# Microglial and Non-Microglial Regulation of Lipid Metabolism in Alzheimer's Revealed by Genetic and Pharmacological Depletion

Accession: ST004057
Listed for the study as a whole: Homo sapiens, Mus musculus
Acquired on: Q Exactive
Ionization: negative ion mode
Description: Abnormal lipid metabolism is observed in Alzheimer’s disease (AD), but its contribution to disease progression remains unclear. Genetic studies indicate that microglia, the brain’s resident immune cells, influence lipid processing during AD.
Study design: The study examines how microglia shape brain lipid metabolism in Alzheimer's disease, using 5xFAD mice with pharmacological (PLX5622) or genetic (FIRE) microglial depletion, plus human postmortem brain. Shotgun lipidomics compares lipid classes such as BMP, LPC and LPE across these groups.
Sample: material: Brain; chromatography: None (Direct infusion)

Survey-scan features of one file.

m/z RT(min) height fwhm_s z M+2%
786.522 1.36 4.6e5 109 - -
798.555 1.36 2.9e5 7 - -
925.921 1.36 1.5e5 5 - -
991.913 1.36 1.2e5 10 - -
738.943 1.36 1.0e5 21 - -
878.493 1.36 9.8e4 49 - -
755.941 1.36 9.0e4 76 - -
684.583 1.36 8.9e4 88 - -
560.452 1.36 8.6e4 29 - -
558.952 1.36 8.2e4 23 - -
672.877 1.36 7.8e4 13 - -
618.963 1.36 7.2e4 21 - -
633.501 1.36 7.1e4 20 - -
908.636 1.36 6.8e4 13 - -
520.965 1.36 6.4e4 9 - -
636.953 1.37 1.1e5 71 - -
793.555 1.37 1.1e5 58 - -
833.642 1.37 7.7e4 7 - -
534.952 1.39 7.4e4 36 - -
895.577 1.39 6.7e4 7 - -
988.925 1.40 9.3e4 36 - -
819.547 1.40 8.7e4 36 - -
641.945 1.40 7.2e4 10 - -
769.499 1.40 7.2e4 7 - -
781.512 1.40 6.6e4 7 - -
765.537 1.41 1.1e5 5 - -
643.444 1.41 9.3e4 7 - -
658.946 1.41 8.8e4 7 - -
850.520 1.41 7.4e4 20 - -
510.455 1.41 7.2e4 7 - -
843.430 1.41 6.5e4 7 - -
830.624 1.41 6.4e4 26 - -
855.520 1.41 6.4e4 14 - -
809.933 1.46 9.9e4 30 - -
752.556 1.46 8.1e4 7 - -
525.957 1.46 7.3e4 10 - -
702.945 1.47 7.3e4 12 - -
838.632 1.49 1.1e5 7 - -
856.534 1.49 7.8e4 6 - -
795.531 1.49 7.5e4 4 - -
768.512 1.53 1.1e5 5 - -
520.965 1.53 6.6e4 9 - -
572.478 1.53 6.4e4 13 - -
798.556 1.53 2.7e5 14 - -
593.447 1.54 9.1e4 20 - -
900.936 1.54 7.8e4 24 - -
744.411 1.55 6.3e4 11 - -
876.426 1.55 6.3e4 5 - -
717.937 1.56 7.7e4 8 - -
641.945 1.56 6.4e4 8 - -
848.650 1.57 1.2e5 13 - -
569.440 1.57 8.5e4 16 - -
859.929 1.58 6.7e4 8 - -
921.612 1.59 6.2e4 15 - -
872.590 1.60 7.1e4 5 - -
793.434 1.60 8.0e4 20 - -
819.547 1.61 7.5e4 6 - -
740.496 1.63 8.6e4 8 - -
881.536 1.64 8.0e4 86 - -
660.445 1.64 7.7e4 14 - -
826.431 1.65 9.0e4 21 - -
741.939 1.65 7.9e4 10 - -
895.483 1.65 7.3e4 12 - -
864.564 1.65 6.4e4 19 - -
910.460 1.66 7.2e4 43 - -
610.448 1.67 9.4e4 20 - -
662.535 1.67 6.8e4 12 - -
843.627 1.67 6.6e4 39 - -
718.532 1.67 6.4e4 6 - -
903.601 1.68 7.0e4 10 - -
772.580 1.68 6.9e4 5 - -
910.934 1.68 6.3e4 7 - -
754.494 1.69 7.4e4 15 - -
776.433 1.69 6.7e4 17 - -
820.602 1.69 6.5e4 29 - -
558.952 1.71 1.2e5 8 - -
655.948 1.71 8.3e4 30 - -
880.608 1.74 6.9e4 14 - -
787.526 1.74 2.1e5 13 - -
525.957 1.74 7.8e4 11 - -
864.565 1.74 7.4e4 14 - -
734.531 1.74 7.3e4 18 - -
878.518 1.75 7.3e4 4 - -
798.556 1.76 2.7e5 28 - -
802.938 1.77 9.0e4 5 - -
744.411 1.77 7.3e4 10 - -
830.482 1.77 7.0e4 7 - -
795.530 1.77 6.5e4 6 - -
524.296 1.77 6.2e4 8 - -
776.553 1.79 1.7e5 21 - -
871.558 1.79 7.9e4 59 - -
808.558 1.80 9.5e4 63 - -
809.933 1.81 7.2e4 9 - -
758.930 1.81 1.0e5 15 - -
900.937 1.81 9.6e4 7 - -
658.946 1.81 9.4e4 10 - -
558.330 1.81 8.1e4 12 - -
568.966 1.81 7.5e4 16 - -
801.481 1.81 6.5e4 21 - -
820.462 1.82 1.2e5 24 - -
781.556 1.82 7.3e4 38 - -
691.941 1.82 7.3e4 14 - -
833.643 1.82 7.0e4 23 - -
872.516 1.82 6.8e4 15 - -
617.944 1.83 8.8e4 3 - -
838.935 1.83 7.8e4 9 - -
969.943 1.83 7.2e4 5 - -
572.478 1.83 6.8e4 22 - -
575.955 1.83 6.6e4 5 - -
510.455 1.83 6.4e4 8 - -
858.923 1.84 1.8e5 5 1 -
776.555 1.84 1.8e5 23 - -
875.924 1.84 1.8e5 16 - -
660.445 1.84 1.1e5 8 - -
643.444 1.84 1.1e5 19 - -
575.944 1.84 1.1e5 26 - -
840.563 1.84 9.9e4 38 - -
832.515 1.84 9.0e4 23 - -
721.500 1.84 8.8e4 9 - -
802.955 1.84 7.7e4 6 - -
874.486 1.84 7.6e4 32 - -
511.370 1.84 7.5e4 69 - -
633.501 1.84 7.3e4 23 - -
672.877 1.84 6.8e4 17 - -
826.430 1.84 6.7e4 14 - -
836.469 1.85 6.9e4 41 - -
878.518 1.87 6.9e4 15 - -
744.411 1.89 6.8e4 5 - -
795.530 1.90 7.9e4 12 - -
850.567 1.90 6.8e4 24 - -
619.285 1.90 6.3e4 7 - -
818.579 1.90 6.3e4 5 - -
805.471 1.91 6.2e4 26 - -
902.517 1.93 7.7e4 52 - -
912.456 1.93 6.8e4 25 - -
793.555 1.96 1.0e5 10 - -
743.438 1.97 7.6e4 18 - -
769.392 1.97 7.1e4 41 - -
768.456 1.97 6.7e4 34 - -
558.403 1.97 6.3e4 5 - -
693.441 1.98 1.0e5 32 - -
893.581 1.98 8.0e4 34 - -
916.506 1.98 6.5e4 18 - -
667.941 1.99 6.8e4 15 - -
734.531 1.99 6.3e4 8 - -
608.949 2.02 8.3e4 10 - -
691.942 2.02 7.1e4 18 - -
546.311 2.02 6.4e4 6 - -
787.526 2.03 2.2e5 30 - -
802.955 2.03 6.6e4 11 - -
858.654 2.03 6.6e4 7 - -
738.387 2.07 8.2e4 40 - -
876.426 2.07 7.6e4 6 - -
693.441 2.08 8.2e4 19 - -
921.612 2.08 7.1e4 10 - -
893.581 2.08 9.8e4 12 - -
918.830 2.08 6.6e4 10 - -
610.448 2.11 9.1e4 34 - -
878.493 2.11 8.7e4 9 - -
510.455 2.11 7.5e4 9 - -
526.954 2.12 1.9e5 15 - -
768.513 2.12 1.1e5 6 - -
608.949 2.12 8.7e4 19 - -
872.589 2.12 6.7e4 18 - -
826.431 2.12 6.3e4 3 - -
543.451 2.12 6.2e4 5 - -
833.643 2.13 7.7e4 19 - -
793.435 2.13 7.2e4 5 - -
798.555 2.14 2.7e5 8 - -
752.556 2.14 8.0e4 16 - -
754.493 2.14 7.2e4 5 - -
971.921 2.15 6.8e4 10 - -
798.555 2.17 2.8e5 8 - -
850.519 2.17 9.3e4 19 - -
848.650 2.19 8.5e4 4 - -
776.551 2.20 1.5e5 5 - -
781.557 2.20 7.7e4 29 - -
558.403 2.21 6.7e4 8 - -
872.516 2.21 6.2e4 8 - -
748.524 2.22 3.1e5 30 - -
838.631 2.23 9.4e4 8 - -
859.622 2.27 6.4e4 7 - -
826.431 2.28 9.3e4 8 - -
793.555 2.28 8.5e4 34 - -
864.565 2.28 6.6e4 11 - -
676.440 2.28 6.4e4 5 - -
776.554 2.29 2.0e5 41 - -
617.944 2.29 9.4e4 3 - -
510.455 2.29 8.2e4 4 - -
795.530 2.29 7.7e4 12 - -
825.520 2.29 7.0e4 48 - -
991.913 2.29 6.9e4 2 - -
721.939 2.29 6.6e4 8 - -
895.483 2.29 6.5e4 14 - -
809.588 2.29 6.5e4 9 - -
662.535 2.29 6.3e4 14 - -
850.567 2.30 7.5e4 11 - -
754.493 2.32 7.4e4 8 - -
876.665 2.32 7.2e4 7 - -
921.612 2.32 6.5e4 9 - -
702.541 2.32 6.4e4 10 - -
691.942 2.34 7.0e4 8 - -
798.556 2.35 2.8e5 8 - -
718.526 2.35 7.9e4 6 - -
606.886 2.35 7.0e4 28 - -
878.494 2.35 6.5e4 19 - -
776.433 2.35 8.2e4 16 - -
810.941 2.35 7.9e4 16 - -
916.506 2.35 7.7e4 3 - -
558.330 2.35 7.2e4 12 - -
754.512 2.35 6.4e4 5 - -
534.952 2.36 9.0e4 28 - -
791.935 2.36 7.4e4 4 - -
787.524 2.37 2.1e5 14 - -
765.537 2.37 1.1e5 14 - -
888.663 2.37 6.7e4 7 - -
740.496 2.38 8.9e4 103 - -
584.948 2.38 7.1e4 10 - -
872.516 2.39 6.2e4 8 - -
876.426 2.41 6.3e4 12 - -
822.558 2.42 9.1e4 6 - -
633.501 2.42 6.9e4 10 - -
891.920 2.43 8.1e4 12 - -
850.567 2.43 8.0e4 12 - -
818.933 2.43 7.4e4 10 - -
528.306 2.46 8.6e4 70 - -
769.499 2.46 6.2e4 10 - -
658.946 2.47 1.0e5 7 - -
643.444 2.47 9.8e4 51 - -
844.539 2.47 9.0e4 60 - -
510.377 2.47 7.7e4 53 - -
754.493 2.47 6.8e4 18 - -
902.949 2.47 6.3e4 20 - -
787.526 2.48 2.2e5 14 - -
675.937 2.48 1.8e5 5 - -
776.545 2.48 1.6e5 7 - -
759.937 2.48 1.5e5 8 - -
941.916 2.48 1.3e5 11 - -
608.949 2.48 9.9e4 9 - -
743.438 2.48 9.0e4 15 - -
593.447 2.48 7.9e4 5 - -
830.482 2.48 7.5e4 10 - -
826.431 2.48 7.1e4 12 - -
630.537 2.48 6.7e4 10 - -
884.941 2.48 6.5e4 27 - -
721.939 2.48 6.5e4 22 - -
748.523 2.49 2.5e5 5 - -
801.481 2.49 7.0e4 10 - -
738.386 2.49 6.7e4 48 - -
859.622 2.49 6.3e4 19 - -
631.485 2.49 6.2e4 9 - -
798.556 2.50 2.9e5 21 - -
848.650 2.50 1.1e5 6 - -
793.434 2.50 8.3e4 26 - -
570.962 2.50 7.6e4 6 - -
681.440 2.50 7.5e4 75 - -
926.423 2.50 7.2e4 6 - -
864.564 2.50 6.8e4 21 - -
850.519 2.51 6.4e4 29 - -
672.877 2.54 7.4e4 35 - -
910.460 2.56 7.6e4 45 - -
741.938 2.57 7.1e4 5 - -
724.429 2.58 8.5e4 26 - -
809.588 2.58 7.7e4 20 - -
793.555 2.58 7.4e4 17 - -
702.946 2.58 6.3e4 4 - -
921.612 2.60 6.8e4 30 - -
575.944 2.60 6.4e4 8 - -
822.558 2.61 9.4e4 6 - -
888.664 2.62 7.3e4 24 - -
658.946 2.62 6.8e4 5 - -
617.944 2.64 7.1e4 2 - -
850.567 2.64 7.0e4 3 - -
833.643 2.64 6.9e4 30 - -
941.917 2.64 6.4e4 8 - -
830.482 2.64 6.3e4 8 - -
748.523 2.65 2.9e5 8 - -
660.445 2.65 7.6e4 31 2 -
908.636 2.65 7.4e4 15 - -
718.957 2.65 7.1e4 29 - -
765.536 2.65 7.0e4 6 - -
582.434 2.65 6.7e4 17 - -
895.483 2.65 6.6e4 13 - -
546.311 2.65 6.4e4 4 - -
910.549 2.65 6.4e4 8 - -
848.650 2.66 1.3e5 18 - -
734.530 2.66 6.8e4 19 - -
909.422 2.66 6.6e4 4 - -
818.933 2.66 6.5e4 13 - -
832.514 2.67 6.6e4 24 - -
819.547 2.68 7.3e4 76 - -
584.948 2.69 8.8e4 21 - -
991.912 2.69 8.7e4 15 - -
693.441 2.69 8.3e4 31 - -
608.949 2.69 7.9e4 5 - -
910.934 2.70 7.4e4 66 - -
832.498 2.70 1.0e5 21 - -
769.393 2.70 8.0e4 53 - -
891.920 2.70 7.8e4 19 - -
630.537 2.70 6.6e4 19 - -
826.430 2.71 1.1e5 12 - -
752.549 2.71 8.0e4 30 - -
641.944 2.71 7.5e4 21 - -
876.665 2.71 7.1e4 44 - -
769.498 2.71 6.5e4 10 - -
820.602 2.71 6.4e4 4 - -
560.452 2.72 1.0e5 64 - -
922.605 2.72 7.1e4 16 - -
744.411 2.72 6.6e4 11 - -
880.606 2.72 6.5e4 5 - -
534.952 2.74 9.0e4 16 - -
776.433 2.75 1.1e5 4 - -
608.949 2.75 9.4e4 2 - -
606.886 2.75 8.7e4 35 - -
568.966 2.75 7.7e4 68 - -
702.962 2.75 7.2e4 38 - -
570.962 2.75 7.0e4 28 - -
850.516 2.75 6.8e4 5 - -
555.954 2.75 6.6e4 19 - -
792.565 2.75 6.6e4 9 - -
518.970 2.76 7.2e4 19 - -
872.589 2.76 7.0e4 27 - -
575.944 2.76 8.2e4 6 - -
823.539 2.76 7.8e4 3 - -
691.941 2.77 7.9e4 5 - -
558.330 2.77 6.6e4 30 - -
781.556 2.78 6.7e4 19 - -
787.526 2.80 2.2e5 13 - -
610.448 2.80 8.7e4 17 - -
836.469 2.80 8.0e4 23 - -
941.916 2.80 6.7e4 8 - -
859.520 2.81 7.6e4 40 - -
721.500 2.81 6.6e4 25 - -
838.935 2.81 6.2e4 11 - -
848.591 2.82 7.6e4 40 - -
593.447 2.83 7.4e4 17 - -
895.483 2.83 6.6e4 8 - -
752.556 2.83 6.2e4 5 - -
822.558 2.83 1.0e5 18 - -
871.558 2.83 8.3e4 54 - -
769.566 2.83 8.3e4 50 - -
820.602 2.83 6.6e4 16 - -
833.643 2.84 6.4e4 6 - -
776.432 2.85 9.6e4 4 - -
850.567 2.85 8.1e4 13 - -
864.565 2.85 6.2e4 5 - -
793.554 2.89 6.6e4 6 - -
798.556 2.91 2.6e5 12 - -
793.434 2.91 7.6e4 44 - -
575.944 2.92 7.4e4 22 - -
872.589 2.92 6.5e4 6 - -
850.520 2.93 6.5e4 7 - -
787.525 2.94 1.9e5 10 - -
969.943 2.94 7.9e4 47 - -
861.593 2.94 7.8e4 50 - -
741.939 2.94 6.7e4 20 - -
758.930 2.95 1.2e5 20 - -
988.925 2.95 9.0e4 48 - -
655.948 2.95 8.8e4 72 - -
608.949 2.95 8.6e4 18 - -
808.559 2.95 8.6e4 5 - -
721.939 2.95 8.3e4 11 - -
618.963 2.95 7.4e4 34 - -
893.580 2.95 7.3e4 38 - -
641.945 2.95 6.6e4 8 - -
769.499 2.95 6.5e4 4 - -
818.933 2.95 6.5e4 13 - -
754.494 2.96 6.5e4 7 - -
810.941 2.96 6.5e4 29 - -
593.447 2.96 6.2e4 6 - -
534.952 2.97 9.7e4 8 - -
582.434 2.97 7.7e4 6 - -
798.556 2.97 2.3e5 6 - -
792.565 2.97 6.6e4 31 - -
691.942 2.98 9.0e4 5 - -
876.426 2.98 8.4e4 11 - -
825.520 2.98 7.8e4 32 - -
926.423 2.98 7.5e4 6 - -
660.951 2.98 7.0e4 4 - -
787.526 3.00 1.7e5 16 - -
681.440 3.00 6.2e4 5 - -
921.845 3.01 7.3e4 12 - -
794.598 3.01 7.1e4 31 - -
859.622 3.01 6.7e4 20 - -
584.949 3.01 6.2e4 7 - -
874.485 3.02 7.2e4 19 - -
672.877 3.02 7.1e4 13 - -
922.605 3.02 7.0e4 16 - -
881.536 3.04 7.2e4 23 - -
884.942 3.04 7.1e4 32 - -
872.589 3.04 6.4e4 7 - -
786.522 3.04 4.3e5 29 - -
776.555 3.04 1.9e5 51 - -
634.945 3.04 7.7e4 4 - -
717.938 3.04 7.7e4 4 - -
859.929 3.04 7.4e4 7 - -
520.965 3.04 7.0e4 14 - -
921.612 3.04 7.0e4 13 - -
802.938 3.04 6.5e4 10 - -
662.535 3.04 6.5e4 4 - -
